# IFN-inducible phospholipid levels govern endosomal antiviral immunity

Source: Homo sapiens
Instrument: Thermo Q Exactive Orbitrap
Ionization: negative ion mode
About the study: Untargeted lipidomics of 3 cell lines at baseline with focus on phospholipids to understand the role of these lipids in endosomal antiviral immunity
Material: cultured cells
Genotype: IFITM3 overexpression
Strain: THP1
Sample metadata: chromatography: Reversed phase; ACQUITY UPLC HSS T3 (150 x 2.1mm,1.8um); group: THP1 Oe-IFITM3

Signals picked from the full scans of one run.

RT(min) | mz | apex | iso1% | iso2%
9.12 | 403.2657 | 1.4e5 | 28 | 7
9.12 | 194.9059 | 1.2e5 | - | -
9.12 | 371.1545 | 1.0e5 | - | -
9.12 | 511.4749 | 1.0e5 | - | -
9.12 | 701.5971 | 9.4e4 | 58 | 17
9.12 | 331.2683 | 8.5e4 | 32 | -
9.12 | 351.2222 | 7.3e4 | - | -
9.12 | 301.2394 | 7.3e4 | 23 | -
9.12 | 615.4607 | 7.3e4 | 32 | -
9.12 | 579.3961 | 7.2e4 | 44 | -
9.12 | 270.1094 | 7.2e4 | - | -
9.12 | 499.3661 | 6.6e4 | 36 | -
9.12 | 659.5500 | 6.2e4 | 59 | -
9.12 | 159.9752 | 6.0e4 | 10 | -
9.12 | 405.2248 | 5.9e4 | 24 | -
9.12 | 313.1926 | 5.8e4 | - | -
9.12 | 473.1722 | 5.5e4 | 25 | -
9.12 | 419.2407 | 5.4e4 | - | -
9.12 | 431.1956 | 5.4e4 | 42 | 25
9.12 | 401.1323 | 5.3e4 | - | -
9.12 | 422.2157 | 3.9e4 | - | -
9.12 | 657.3738 | 3.6e4 | - | -
9.12 | 256.2230 | 3.0e4 | - | -
9.12 | 156.9806 | 3.0e4 | - | -
9.12 | 519.1780 | 2.8e4 | 30 | -
9.12 | 418.1781 | 2.6e4 | - | -
9.12 | 601.4453 | 2.6e4 | - | -
9.12 | 627.4156 | 2.6e4 | - | -
9.12 | 361.2486 | 2.5e4 | - | -
9.12 | 417.1811 | 2.5e4 | - | -
9.12 | 729.4137 | 2.5e4 | 49 | -
9.12 | 618.4355 | 2.3e4 | - | -
9.12 | 399.2078 | 2.2e4 | - | -
9.12 | 195.9059 | 2.2e4 | - | -
9.12 | 316.8916 | 2.1e4 | - | -
9.12 | 315.1896 | 2.1e4 | - | -
9.12 | 353.1650 | 2.1e4 | - | -
9.12 | 413.2236 | 1.9e4 | - | -
9.12 | 628.4164 | 1.9e4 | - | -
9.12 | 464.3323 | 1.9e4 | - | -
9.12 | 779.5755 | 1.8e4 | - | -
9.12 | 391.2093 | 1.8e4 | - | -
9.12 | 272.8842 | 1.7e4 | - | -
9.12 | 487.2283 | 1.6e4 | - | -
9.12 | 393.2866 | 1.6e4 | - | -
9.12 | 395.1960 | 1.6e4 | - | -
9.12 | 434.1707 | 1.5e4 | - | -
9.12 | 408.2003 | 1.5e4 | - | -
9.12 | 615.3264 | 1.5e4 | - | -
9.12 | 521.2674 | 1.4e4 | - | -
9.12 | 504.2190 | 1.4e4 | - | -
9.12 | 461.0995 | 1.4e4 | - | -
9.12 | 435.1687 | 1.4e4 | - | -
9.12 | 429.1993 | 1.2e4 | - | -
9.12 | 473.2125 | 1.2e4 | - | -
9.12 | 325.1517 | 1.1e4 | - | -
9.12 | 501.2445 | 1.0e4 | - | -
9.12 | 485.1670 | 9.9e3 | - | -
9.12 | 176.8950 | 9.8e3 | - | -
9.12 | 237.8718 | 9.7e3 | - | -
9.12 | 393.2694 | 9.7e3 | - | -
9.12 | 533.1933 | 9.6e3 | - | -
9.12 | 419.1755 | 9.5e3 | - | -
9.12 | 490.2028 | 8.0e3 | - | -
9.12 | 575.1859 | 7.7e3 | - | -
9.12 | 342.2004 | 7.2e3 | - | -
9.12 | 296.2242 | 6.7e3 | - | -
9.12 | 516.1745 | 6.4e3 | - | -
9.12 | 411.0953 | 6.0e3 | - | -
9.12 | 152.0348 | 5.9e3 | - | -
9.12 | 221.1552 | 5.8e3 | - | -
9.12 | 183.1138 | 5.5e3 | - | -
9.12 | 237.1502 | 5.1e3 | - | -
9.15 | 596.3959 | 3.1e4 | 45 | -
9.15 | 255.6566 | 2.8e4 | - | -
9.15 | 610.4120 | 2.5e4 | - | -
9.15 | 254.8088 | 2.4e4 | - | -
9.15 | 553.1790 | 8.9e3 | - | -
9.15 | 499.1842 | 8.9e3 | - | -
9.15 | 533.1385 | 8.6e3 | - | -
9.15 | 269.1769 | 8.1e3 | - | -
9.15 | 166.0870 | 7.9e3 | - | -
9.15 | 500.1833 | 7.7e3 | - | -
9.15 | 524.3350 | 6.6e3 | - | -
9.15 | 315.1823 | 6.4e3 | - | -
9.15 | 397.1610 | 4.9e3 | - | -
9.17 | 531.3307 | 2.7e4 | - | -
9.17 | 403.3086 | 7.1e3 | - | -
9.17 | 555.2214 | 6.8e3 | - | -
9.17 | 524.0953 | 5.5e3 | - | -
9.19 | 295.2653 | 5.2e3 | - | -
9.20 | 223.0288 | 4.3e4 | - | -
9.20 | 239.0603 | 2.2e4 | - | -
9.20 | 393.2971 | 1.8e4 | - | -
9.20 | 585.5127 | 1.3e4 | - | -
9.20 | 507.1498 | 5.4e3 | - | -
9.20 | 206.0073 | 5.1e3 | - | -
9.21 | 375.2767 | 7.4e4 | 22 | -
9.21 | 669.4613 | 5.4e4 | 38 | -
9.21 | 155.1073 | 6.2e3 | - | -
